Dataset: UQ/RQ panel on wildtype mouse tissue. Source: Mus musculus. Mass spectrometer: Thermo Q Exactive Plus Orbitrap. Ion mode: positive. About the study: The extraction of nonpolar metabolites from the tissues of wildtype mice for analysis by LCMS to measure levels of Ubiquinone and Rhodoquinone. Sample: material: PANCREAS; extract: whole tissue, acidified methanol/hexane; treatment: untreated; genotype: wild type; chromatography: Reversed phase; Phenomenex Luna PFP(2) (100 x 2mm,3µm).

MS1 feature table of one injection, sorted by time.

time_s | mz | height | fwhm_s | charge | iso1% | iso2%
384 | 884.696 | 1.9e4 | 15 | - | - | -
384 | 737.541 | 1.7e4 | 6 | - | - | -
384 | 775.448 | 1.7e4 | 84 | - | - | -
384 | 827.700 | 1.7e4 | 10 | - | - | -
385 | 913.729 | 1.9e4 | 6 | - | - | -
385 | 679.481 | 1.8e4 | 7 | - | - | -
385 | 794.720 | 1.6e4 | 7 | 1 | 59 | -
386 | 936.697 | 1.7e4 | 15 | - | - | -
386 | 886.704 | 1.6e4 | 10 | - | - | -
386 | 799.687 | 1.9e4 | 6 | 1 | 61 | -
387 | 815.659 | 1.7e4 | 3 | - | - | -
387 | 935.703 | 2.6e4 | 34 | - | - | -
387 | 885.699 | 2.2e4 | 36 | - | - | -
387 | 810.569 | 2.0e4 | 20 | - | - | -
388 | 615.585 | 3.0e4 | 14 | - | - | -
388 | 835.571 | 2.3e4 | 24 | - | - | -
390 | 614.490 | 2.1e4 | 128 | - | - | -
390 | 780.555 | 1.6e4 | 34 | 1 | 68 | -
391 | 955.775 | 4.9e4 | 19 | 1 | 66 | 36
391 | 950.830 | 3.3e4 | 7 | 1 | 84 | 50
391 | 737.552 | 2.6e4 | 20 | - | - | -
391 | 793.562 | 1.6e4 | 4 | - | - | -
391 | 804.552 | 3.9e4 | 24 | - | - | -
392 | 971.747 | 4.0e4 | 11 | 1 | 91 | 45
392 | 818.458 | 3.1e4 | 45 | - | - | -
392 | 956.776 | 2.9e4 | 21 | 1 | 60 | -
392 | 910.691 | 2.2e4 | 14 | - | - | -
392 | 631.622 | 2.0e4 | 8 | - | - | -
392 | 841.686 | 2.0e4 | 14 | - | - | -
392 | 693.470 | 1.7e4 | 39 | - | - | -
392 | 753.515 | 1.7e4 | 10 | - | - | -
392 | 732.552 | 2.0e4 | 79 | - | - | -
394 | 863.622 | 1.7e4 | 27 | - | - | -
395 | 933.716 | 2.5e4 | 3 | - | - | -
395 | 805.557 | 2.3e4 | 26 | - | - | -
395 | 918.726 | 1.9e4 | 15 | - | - | -
395 | 819.594 | 1.7e4 | 64 | - | - | -
395 | 917.737 | 2.7e4 | 2 | - | - | -
395 | 654.611 | 2.3e4 | 20 | - | - | -
395 | 762.598 | 1.9e4 | 27 | - | - | -
